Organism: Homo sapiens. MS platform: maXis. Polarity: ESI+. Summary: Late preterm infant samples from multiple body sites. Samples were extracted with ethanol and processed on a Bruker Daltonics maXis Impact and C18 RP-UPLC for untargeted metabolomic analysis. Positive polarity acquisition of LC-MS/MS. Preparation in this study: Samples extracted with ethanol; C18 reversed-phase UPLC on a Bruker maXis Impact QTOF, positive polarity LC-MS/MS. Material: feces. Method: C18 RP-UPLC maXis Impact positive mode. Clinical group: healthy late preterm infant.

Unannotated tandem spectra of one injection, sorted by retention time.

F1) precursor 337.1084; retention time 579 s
strong (>30%): 337.1086
medium (5-30%): 335.1859

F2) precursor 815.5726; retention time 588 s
strong (>30%): 815.5733
medium (5-30%): 447.2990 505.3393
weak (<5%): 99.0816 115.0768 117.0924 157.1048 157.1234 159.1432 175.1339 186.1267 206.1429 215.1468 233.1772 244.1710 291.2176 302.2118 313.2049 331.2123 337.1124 371.2448 389.2552 390.2606 448.3045 506.3424 563.3812 564.3882 621.4270 622.4324 634.5983 679.4707 680.4741 737.5115 738.5141 795.5494 796.5649

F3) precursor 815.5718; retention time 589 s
strong (>30%): 815.5730
medium (5-30%): 117.0930 505.3405 563.3846
weak (<5%): 81.0320 99.0821 115.0767 157.1051 157.1234 175.1358 186.1255 215.1477 233.1781 244.1696 273.1871 291.2187 313.2009 331.2096 371.2498 389.2550 390.2624 447.2991 448.3044 503.3201 506.3453 561.3616 564.3909 619.4058 621.4253 622.4259 679.4722 680.4631 737.5123 738.5186 795.5543 796.5561

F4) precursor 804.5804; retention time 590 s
strong (>30%): 115.0769 117.0927 157.1053 157.1233 175.1350 186.1266 233.1782 389.2560 447.2972 505.3399 563.3845 621.4258 679.4667 737.5159 795.5566 802.9006
medium (5-30%): 99.0810 101.0965 313.2010 331.2133 371.2457 390.2585 429.2921 445.2809 448.2989 503.3242 506.3439 525.3553 561.3693 564.3881 619.4100 622.4329 677.4506 680.4713 738.5211 796.5582

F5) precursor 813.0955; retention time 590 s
strong (>30%): 117.0928 157.1059 157.1233 175.1351 186.1251 233.1761 331.2145 389.2572 447.2990 505.3408 563.3828 621.4262 679.4669 737.5107 795.5591
medium (5-30%): 87.0452 99.0810 115.0756 137.1077 177.1204 215.1494 244.1649 273.1880 291.2215 390.2620 448.3051 503.3224 506.3427 561.3668 564.3881 619.4088 622.4288 680.4734 735.4969 738.5161 796.5570

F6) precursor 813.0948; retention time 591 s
strong (>30%): 99.0816 115.0763 117.0924 157.1048 157.1233 175.1340 186.1269 215.1478 233.1776 389.2526 447.2977 505.3385 563.3823 621.4254 622.4280 679.4693 680.4702 737.5115 738.5225 795.5506
medium (5-30%): 197.1175 244.1720 291.2199 302.2130 313.1987 331.2136 371.2406 390.2539 448.3030 487.3312 503.3284 506.3401 561.3683 564.3856 623.4326 796.5671

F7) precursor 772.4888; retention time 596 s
strong (>30%): 772.4888
medium (5-30%): 133.0875 149.0977 166.0921 188.1054 293.1426 513.4012 557.4269
weak (<5%): 89.0609 99.0447 144.0780 145.0516 150.1032 163.1130 165.0929 175.1122 177.1130 210.1203 221.1408 232.1317 247.1006 249.1161 250.1205 254.1470 283.1783 294.1473 413.3800 514.4028 558.4294 559.4341 565.2714 701.4100 745.4346 769.4808 769.9784 770.5131

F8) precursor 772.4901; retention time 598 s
strong (>30%): 772.4887
medium (5-30%): 133.0877 144.0783 149.0979 166.0913 177.1131 188.1064 249.1178 293.1417 513.3997 557.4255
weak (<5%): 89.0606 99.0448 163.1149 210.1229 221.1164 221.1441 232.1296 247.0978 254.1409 337.1049 514.4095 558.4255 639.3306 639.8623 769.5312 769.9771 770.0233 770.5073

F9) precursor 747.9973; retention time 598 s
strong (>30%): 133.0872 144.0793 149.0974 166.0926 177.1151 188.1054 249.1147 293.1419 513.3983 557.4252 744.8577 745.1945 745.5244
medium (5-30%): 89.0605 99.0454 113.0595 145.0494 150.1006 163.1155 221.1399 250.1165 283.1785 294.1426 413.3794 514.4034 523.2754 538.5316 558.4326 655.3604 699.3884 701.4042 743.4155 745.4279 745.8558 746.4422 747.9888

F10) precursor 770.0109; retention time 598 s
strong (>30%): 89.0607 133.0864 144.0789 149.0977 166.0916 177.1163 188.1044 249.1138 293.1430 513.4003 557.4225
medium (5-30%): 150.1020 163.1103 210.1187 235.0942 247.1045 250.1186 514.3995 558.4322 745.4158 770.0067

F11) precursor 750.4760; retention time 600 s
strong (>30%): 750.4746
medium (5-30%): 133.0870 144.0781 149.0988 166.0944 177.1139 249.1159 293.1441 513.4012 557.4260
weak (<5%): 87.0445 99.0433 150.1009 165.0937 188.1034 221.1382 514.3984

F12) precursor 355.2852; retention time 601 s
strong (>30%): 354.3748 355.2862
medium (5-30%): 355.2357 355.3818

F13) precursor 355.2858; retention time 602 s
strong (>30%): 355.2850
medium (5-30%): 88.0783

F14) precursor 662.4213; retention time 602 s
strong (>30%): 662.4211
medium (5-30%): 144.0779 149.0979 293.1406
weak (<5%): 99.0470 133.0880 146.0964 166.0933 177.1136 188.1063 249.1165 513.4023 557.4345 655.3632 656.3563

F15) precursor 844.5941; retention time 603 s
strong (>30%): 844.5951
medium (5-30%): 117.0915 186.1253 389.2544 447.2986 505.3392
weak (<5%): 99.0824 115.0759 157.1068 157.1232 175.1345 206.1394 215.1496 233.1779 244.1704 273.1911 313.2063 331.2099 429.2902 448.3072 503.3253 506.3447 563.3821 564.3893 619.4152 621.4233 622.4310 623.4341 679.4667 680.4742 719.5000 737.5116 738.5127 795.5563 796.5569 842.1331

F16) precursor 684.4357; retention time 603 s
strong (>30%): 684.4355
medium (5-30%): 133.0870 144.0800 149.0981 166.0968 177.1140 249.1144 337.1070 338.1128 339.1142 365.1437 366.1448 367.1430
weak (<5%): 293.1418

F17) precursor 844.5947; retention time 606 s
strong (>30%): 844.5935
medium (5-30%): 447.3010 505.3412 563.3819 621.4245 679.4655
weak (<5%): 99.0820 115.0767 117.0925 157.1041 157.1271 175.1341 186.1259 215.1440 234.1813 244.1665 313.1961 331.2152 389.2580 448.2994 506.3450 561.3674 564.3857 622.4326 680.4747 737.5115 738.5151 795.5545 796.5562 841.5844

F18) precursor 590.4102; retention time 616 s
strong (>30%): 590.4059
medium (5-30%): 155.0820 174.0753 232.1146 249.0674 389.2519 447.2955 505.3471 563.3813 588.0675 588.4017 588.7382
weak (<5%): 81.0345 117.0912 203.1037 204.0944 209.0352 233.1136 251.0654 261.1385 305.1744 307.1112 331.2180 365.1499 409.2764 423.1900 438.2986 438.8000 448.3040 467.3140 496.3334 539.2664

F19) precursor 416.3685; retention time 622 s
strong (>30%): 151.0764
medium (5-30%): 150.0695 152.0815 191.1093 416.3686
weak (<5%): 122.0723 123.0817 135.0820 163.0764 163.1138 164.0852 177.0923 192.1124 205.1251

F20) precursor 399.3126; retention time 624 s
strong (>30%): 396.4235 399.3116
medium (5-30%): 115.9659 144.1413 397.3455 397.4273
weak (<5%): 81.0706 133.9759 163.0761

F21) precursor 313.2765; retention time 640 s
strong (>30%): 105.0351 149.0611
medium (5-30%): 137.1029

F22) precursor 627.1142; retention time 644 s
strong (>30%): 624.0399
medium (5-30%): 117.0917 155.0809 157.1228 174.0746 175.1343 232.1167 233.1113 249.0628 261.1346 351.2354 371.2469 380.2504 389.2544 409.2722 447.2955 505.3343 542.0119 563.3771 621.4274 623.0380 623.9715 625.0447
weak (<5%): 203.0959 233.1774 247.0499 273.1865 313.1997 438.2901 467.3113 496.3363 496.8328 506.3437 525.3602 541.0201 625.5161

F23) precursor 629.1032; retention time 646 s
strong (>30%): 629.1001
medium (5-30%): 117.0916 174.0728 175.0707 175.1354 203.0946 209.0337 232.1164 247.0528 249.0637 261.1371 380.2513 389.2546 409.7712 423.1932 438.2949 447.2924 505.3390 563.3879 621.4233
weak (<5%): 99.0827 154.0572 233.1188 233.1755 249.0403 307.1111 309.1088 313.2020 331.2109 365.1486 380.7473 467.3042 467.8214 481.2365 597.3185 599.3130

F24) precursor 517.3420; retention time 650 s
strong (>30%): 264.2704
medium (5-30%): 236.2385 252.2707 265.2758 282.2810
weak (<5%): 256.2697 264.2223 313.2737 341.2690

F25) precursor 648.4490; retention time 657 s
strong (>30%): 337.1076 648.4501
medium (5-30%): 232.1157 313.1990 389.2544 409.2735 438.2916 447.2987 467.3130 496.3384 505.3375 563.3792 621.4245
weak (<5%): 117.0914 174.0732 175.1342 186.1246 233.1759 247.0501 249.0645 331.2109 351.2311 371.2397 380.2532 380.7482 390.2601 429.2860 438.7855 448.2997 467.8148 525.3576 525.8616 545.3676 564.3878 583.3914 622.4441

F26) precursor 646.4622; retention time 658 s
strong (>30%): 157.1037 174.0736 175.1350 186.1257 203.0981 337.1049 380.2507 389.2520 409.2673 438.2956 447.2969 505.3383 525.3568 563.3823 621.4240
medium (5-30%): 115.0779 117.0927 175.0730 232.1172 233.1134 233.1758 291.2234 313.1982 331.2160 351.2317 361.1714 371.2434 390.2511 409.7686 438.7924 448.2985 467.3173 496.3318 496.8443 525.8564 622.4307

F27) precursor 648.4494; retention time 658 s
strong (>30%): 337.1074 648.4496
medium (5-30%): 117.0917 174.0704 175.1357 232.1175 249.0638 380.2509 389.2556 409.2688 438.2922 447.2962 467.3138 505.3396 563.3804 621.4244
weak (<5%): 157.1063 157.1265 203.0951 209.0356 215.1436 233.1121 233.1793 261.1323 331.2109 338.1075 365.1570 371.2432 379.2426 409.7728 423.1860 496.3333 496.8365 539.2761 564.3801 622.4308

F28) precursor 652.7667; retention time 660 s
strong (>30%): 337.1076
medium (5-30%): 117.0931 155.0810 174.0725 175.0708 177.0715 203.0945 204.0948 209.0344 232.1163 233.1136 249.0633 261.1332 290.1565 305.0905 307.1033 338.1125 423.1891 481.2328 505.3360 506.3323 539.2857 541.2825 563.3864 564.3884 597.3184 621.4177 622.4249 649.1177 649.4532
weak (<5%): 247.0469 251.0582 337.0469 365.1524 448.2948

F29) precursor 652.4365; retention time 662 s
strong (>30%): 337.1061
medium (5-30%): 99.0823 117.0929 155.0770 174.0728 175.0730 203.0949 204.0932 209.0336 211.0300 232.1159 247.0485 249.0661 261.1360 290.1612 307.1063 338.1091 365.1484 389.2610 447.3004 483.2209 505.3381 539.2839 564.3824 621.4312 648.7847 649.1234 649.4556
weak (<5%): 313.1995 563.3800 597.3105 622.4242 650.1248

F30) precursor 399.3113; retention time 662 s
strong (>30%): 399.3102
medium (5-30%): 135.1180 175.1507 396.4249 397.4247
weak (<5%): 107.0844 117.9596 133.1020 133.9760 145.1035 147.1174 149.1343 161.1332 379.3190 397.2972 397.3820

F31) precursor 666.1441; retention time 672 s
strong (>30%): 117.0912 313.1994 380.2495 389.2548 409.2706 438.2914 438.7946 447.2953 467.3165 496.8360 505.3354 563.3804 621.4149 663.4711
medium (5-30%): 99.0797 157.1047 157.1252 174.0721 175.1334 186.1289 232.1183 233.1766 291.2212 331.2133 351.2282 371.2462 409.7699 448.2934 496.3305 503.3207 506.3392 525.3547 525.8688 554.3737 564.3803 622.4288

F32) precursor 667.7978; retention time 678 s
strong (>30%): 667.7964
medium (5-30%): 117.0918 157.1042 175.1328 389.2531 409.2714 438.2950 447.2974 467.3123 505.3393 563.3815 621.4241 622.4285
weak (<5%): 81.0310 87.0446 197.1180 203.0954 232.1169 233.1698 313.2014 371.2399 380.2554 409.7702 429.2884 437.2744 438.7994 448.3017 487.3309 496.2694 496.3333 496.8379 506.3478 525.3569 554.3707 564.3773 608.4002

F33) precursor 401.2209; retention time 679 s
strong (>30%): 352.6831 399.3116
medium (5-30%): 115.9632 117.9593 147.1167 191.1417 208.0411 248.0726 250.0694 264.1008 271.1122 297.1196 329.0504 344.6604 353.1849 353.6816 354.1835 354.6768
weak (<5%): 246.0905 265.1084 266.1105 280.0759 317.1342 328.0350 355.1779

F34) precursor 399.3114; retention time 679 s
strong (>30%): 352.6800 399.3104
medium (5-30%): 115.9640 116.9714 117.9599 133.9740 147.1169 149.0596 191.1447 208.0395 215.0231 230.0642 246.0933 248.0701 264.1064 266.0948 267.0538 271.1111 324.6503 329.0459 344.6646 353.1842 353.6868 371.0817 397.2990
weak (<5%): 173.1385 197.0164

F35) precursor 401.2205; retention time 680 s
strong (>30%): 352.6817 399.3114
medium (5-30%): 115.9655 116.9720 133.9753 147.1182 191.1475 208.0396 248.0745 264.1020 324.6514 344.6648 353.1860 353.6765 354.1790 354.6833
weak (<5%): 117.9589 189.1625 250.0634 271.1118 278.0834 331.0371 345.1758

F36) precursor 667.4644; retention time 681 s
strong (>30%): 667.4597
medium (5-30%): 117.0927 175.1352 186.1231 351.2347 389.2545 409.2730 438.2946 438.7952 447.2973 467.3103 467.8210 495.2697 496.2713 496.3322 505.3415 563.3828 621.4268
weak (<5%): 215.1460 232.1176 331.2175 380.2476 440.2125 448.3047 487.3351 496.8388 506.3489 525.3655 552.3336 553.3362 554.3745 564.3793 608.3978 622.4291 664.4658 665.4549

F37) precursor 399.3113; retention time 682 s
strong (>30%): 399.3112
medium (5-30%): 115.9640 116.9733 133.9738 352.6811
weak (<5%): 353.6772

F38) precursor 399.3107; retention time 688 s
strong (>30%): 399.3115
medium (5-30%): 115.9659
weak (<5%): 117.9619 133.9803 397.2934

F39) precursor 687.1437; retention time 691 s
strong (>30%): 687.1424
medium (5-30%): 389.2520 409.2690 438.2917 438.7890 447.2917 467.3098 505.3365 525.3538 563.3788 621.4296 679.4692
weak (<5%): 87.0460 117.0903 155.0765 157.1267 175.1347 204.0921 233.1687 249.0628 313.1976 371.2445 380.2447 409.7747 448.2993 467.8076 468.3162 496.3355 496.8304 525.8528 554.3760 554.8809 612.4197 612.9254 622.4264 680.4738

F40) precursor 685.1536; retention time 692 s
strong (>30%): 99.0824 117.0922 174.0726 175.1302 233.1757 371.2395 389.2523 390.2546 409.2685 409.7691 438.2908 447.2975 467.3163 467.8154 496.3344 505.3410 525.3529 526.3608 563.3771 621.4277 679.4680 680.4677
medium (5-30%): 157.1233 186.1223 203.0946 264.2686 291.2192 302.2052 313.2021 331.2121 380.2461 438.7956 496.8415 554.3754 564.3790 622.4173
